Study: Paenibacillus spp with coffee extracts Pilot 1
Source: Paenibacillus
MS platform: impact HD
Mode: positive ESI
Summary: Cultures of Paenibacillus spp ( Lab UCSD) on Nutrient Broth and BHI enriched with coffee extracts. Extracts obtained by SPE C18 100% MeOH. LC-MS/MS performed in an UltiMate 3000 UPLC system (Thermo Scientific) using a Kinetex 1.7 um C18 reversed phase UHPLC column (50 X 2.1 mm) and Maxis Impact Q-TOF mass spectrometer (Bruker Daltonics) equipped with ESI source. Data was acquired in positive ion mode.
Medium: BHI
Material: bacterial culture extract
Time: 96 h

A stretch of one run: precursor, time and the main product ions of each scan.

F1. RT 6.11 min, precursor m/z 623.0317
540.0038[100]; 623.0315[84]; 558.0140[31]; 477.9855[30]
393.9619[23]; 455.9844[19]; 475.9902[19]; 413.9707[16]
331.9407[14]; 415.9658[13]; 228.9626[9]; 351.9480[8]
541.0091[8]; 289.9284[8]; 373.9543[6]; 457.9771[6]
353.9444[5]; 287.9321[5]; 125.9580[5]; 559.0227[5]
291.9280[4]; 395.9577[4]

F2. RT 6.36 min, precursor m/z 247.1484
124.0540[100]; 148.0571[26]; 107.0250[12]; 165.0852[6]
80.9069[5]; 154.0478[4]

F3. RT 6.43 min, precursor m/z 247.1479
124.0532[100]; 148.0572[31]; 107.0241[11]; 120.0473[6]
165.0884[6]; 83.0186[4]; 125.0579[4]; 149.0587[3]
189.0900[3]; 65.9891[3]

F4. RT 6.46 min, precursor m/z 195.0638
138.0349[100]; 110.0350[21]; 195.0623[21]; 123.0100[20]
83.0182[12]; 139.0361[4]; 98.0242[3]; 111.0389[3]
154.0461[2]

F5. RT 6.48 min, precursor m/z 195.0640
138.0347[100]; 110.0359[36]; 195.0638[26]; 123.0099[14]
83.0203[8]; 111.0190[5]; 109.0068[5]; 98.0218[3]
139.0356[3]; 69.0000[3]; 169.1062[2]; 154.0442[2]

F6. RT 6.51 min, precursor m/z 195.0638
138.0347[100]; 110.0354[37]; 195.0637[21]; 123.0088[17]
83.0193[7]; 139.0362[4]; 151.0697[3]; 109.0038[3]
70.0208[3]; 81.0030[2]; 154.0440[2]

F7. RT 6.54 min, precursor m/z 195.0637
138.0348[100]; 110.0358[29]; 195.0635[21]; 123.0085[21]
83.0203[8]; 154.0448[5]; 139.0366[4]; 98.0206[4]
109.0023[3]; 68.9989[3]; 165.0494[2]

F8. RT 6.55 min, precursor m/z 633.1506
633.1487[100]; 329.2286[41]; 184.8611[9]; 266.8733[7]
185.8644[5]; 330.2336[4]; 186.9737[4]; 373.0838[4]
284.9922[3]

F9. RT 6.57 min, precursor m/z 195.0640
138.0349[100]; 110.0362[26]; 195.0635[18]; 123.0097[14]
139.0375[8]; 83.0205[7]; 109.0023[4]; 154.0456[4]
98.0225[2]; 111.0364[2]; 72.0374[2]

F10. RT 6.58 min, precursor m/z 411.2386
329.2302[100]; 104.9557[20]; 184.8633[15]; 330.2334[15]
331.2353[5]; 176.9848[5]; 166.9818[4]

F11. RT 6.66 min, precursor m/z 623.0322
540.0031[100]; 623.0317[93]; 477.9858[38]; 558.0112[32]
475.9884[24]; 455.9837[22]; 393.9644[20]; 413.9670[19]
541.0051[15]; 415.9652[14]; 331.9436[14]; 269.9201[10]
457.9745[8]; 333.9342[7]; 620.4119[7]; 289.9292[7]
351.9468[7]; 290.9123[7]; 228.9618[7]; 395.9605[6]
478.9766[6]; 291.9239[6]

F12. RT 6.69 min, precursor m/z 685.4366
685.4364[100]; 519.2587[13]; 184.8652[4]; 520.2627[3]
228.9591[2]; 521.2657[1]; 268.9835[1]; 242.8322[1]

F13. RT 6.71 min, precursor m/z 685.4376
685.4387[100]; 519.2554[11]; 228.9642[3]; 184.8631[3]
302.8395[1]; 104.9547[1]

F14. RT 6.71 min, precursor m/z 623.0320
540.0021[100]; 623.0319[86]; 477.9843[37]; 558.0174[27]
475.9901[23]; 393.9621[23]; 455.9821[18]; 413.9689[17]
331.9417[16]; 415.9641[13]; 541.0067[10]; 351.9485[8]
228.9612[7]; 373.9514[7]; 311.9370[6]; 125.9584[5]
457.9820[5]; 290.9131[5]; 289.9308[5]; 416.9579[5]
269.9235[5]; 333.9393[4]

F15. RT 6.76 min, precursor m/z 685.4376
685.4368[100]; 519.2562[9]; 520.2567[3]; 184.8636[2]
228.9651[1]; 346.7743[1]; 284.8030[1]; 242.8271[1]
186.9683[1]; 104.9564[1]; 421.1253[1]; 521.2659[1]
683.4266[1]; 266.8695[1]

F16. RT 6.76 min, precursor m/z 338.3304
104.9558[100]; 83.0453[13]; 184.8628[12]; 186.9707[11]
90.9368[11]; 185.8648[9]; 176.0377[8]; 95.0463[7]
296.3159[6]; 172.0628[6]; 128.0752[6]; 100.0397[5]
105.9602[5]; 142.0926[5]; 149.1058[5]

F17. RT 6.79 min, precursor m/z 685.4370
685.4372[100]; 519.2590[8]; 520.2667[3]; 184.8637[3]
346.7785[2]; 266.8717[1]; 226.8554[1]; 228.9627[1]
214.9449[1]; 186.9717[1]; 242.8281[1]; 308.8685[1]
421.1316[1]; 268.9814[1]

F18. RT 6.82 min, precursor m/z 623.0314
623.0320[100]; 540.0026[97]; 477.9830[46]; 558.0140[40]
393.9629[30]; 475.9887[27]; 413.9705[21]; 455.9812[19]
415.9626[15]; 289.9274[14]; 351.9496[11]; 457.9813[10]
395.9553[9]; 331.9395[9]; 478.9793[9]; 541.0072[8]
184.8627[8]; 228.9622[8]; 125.9588[7]; 333.9399[6]
329.9440[5]; 394.9601[4]

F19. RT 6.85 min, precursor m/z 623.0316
540.0027[100]; 623.0322[87]; 477.9825[40]; 558.0138[38]
455.9849[25]; 393.9619[21]; 475.9897[20]; 413.9695[19]
184.8649[14]; 331.9439[13]; 541.0026[13]; 415.9629[13]
351.9464[12]; 353.9463[9]; 478.9887[9]; 289.9302[8]
287.9329[8]; 291.9260[7]; 269.9199[7]; 228.9603[7]
284.7997[6]; 371.9534[6]

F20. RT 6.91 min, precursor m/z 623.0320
540.0026[100]; 623.0314[85]; 558.0159[29]; 477.9849[26]
475.9895[18]; 393.9615[17]; 455.9840[17]; 415.9633[14]
413.9709[12]; 184.8642[8]; 351.9513[8]; 331.9380[7]
457.9788[7]; 289.9286[6]; 287.9309[6]; 541.0079[5]
290.9126[5]; 309.9401[4]; 228.9614[4]; 247.9142[4]
542.0001[4]; 125.9577[4]

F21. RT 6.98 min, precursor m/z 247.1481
124.0537[100]; 148.0553[18]; 107.0241[17]; 165.0864[9]
184.8644[6]; 125.0569[5]; 83.0201[4]; 149.0542[2]

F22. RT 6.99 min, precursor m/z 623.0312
623.0308[100]; 540.0045[100]; 477.9844[38]; 558.0145[33]
475.9865[30]; 393.9643[25]; 455.9836[23]; 413.9670[15]
415.9689[15]; 184.8643[12]; 331.9433[11]; 541.0058[10]
457.9717[9]; 290.9116[9]; 228.9637[8]; 346.7828[8]
349.9518[7]; 351.9468[7]; 125.9606[7]; 395.9648[6]
391.9739[6]; 186.9712[6]

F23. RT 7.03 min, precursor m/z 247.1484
124.0539[100]; 148.0565[19]; 165.0866[10]; 184.8625[10]
83.0192[7]; 107.0246[5]; 125.0566[3]; 166.9810[3]
120.0489[3]; 104.9563[3]; 185.8646[2]

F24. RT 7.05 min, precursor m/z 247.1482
124.0539[100]; 148.0563[17]; 165.0859[11]; 107.0246[9]
120.0479[4]; 166.9821[3]; 189.0877[3]; 184.8644[3]
65.9905[3]; 125.0580[2]; 206.1144[2]

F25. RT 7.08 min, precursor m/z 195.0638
138.0346[100]; 195.0652[25]; 110.0363[20]; 123.0091[15]
83.0195[11]; 139.0377[7]; 109.0027[3]; 124.0793[3]
154.0433[3]; 98.0217[2]; 81.0032[2]; 178.0974[2]
69.0012[2]

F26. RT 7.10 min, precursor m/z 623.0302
540.0051[100]; 623.0309[94]; 477.9834[36]; 558.0137[30]
415.9649[22]; 184.8633[21]; 393.9661[19]; 331.9442[17]
475.9925[16]; 457.9778[14]; 413.9668[12]; 455.9812[11]
228.9650[9]; 104.9568[9]; 351.9471[9]; 478.9752[9]
186.9701[9]; 289.9286[9]; 266.8762[8]; 176.0379[7]
269.9202[6]; 541.0161[6]

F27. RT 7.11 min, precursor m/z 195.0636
138.0348[100]; 110.0350[24]; 195.0644[22]; 123.0095[16]
83.0185[9]; 139.0372[8]; 69.0015[5]; 70.0221[3]
109.0061[2]

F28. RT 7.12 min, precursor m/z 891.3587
891.3607[100]; 415.1414[5]; 186.9683[3]; 587.5540[2]
228.9650[2]; 416.1439[2]; 348.8838[1]; 477.0787[1]
499.1946[1]; 346.7713[1]

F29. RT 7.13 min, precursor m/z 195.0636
138.0349[100]; 110.0356[22]; 123.0082[20]; 195.0632[18]
83.0194[9]; 139.0387[7]; 69.0005[3]

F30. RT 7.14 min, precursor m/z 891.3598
891.3597[100]; 415.1349[5]; 416.1461[2]; 499.2029[1]
254.9612[1]; 346.7767[1]; 587.5442[1]; 184.8653[1]
214.9467[1]; 348.8800[1]; 172.9483[1]; 228.9639[1]
500.2070[1]; 408.9492[1]; 104.9560[1]
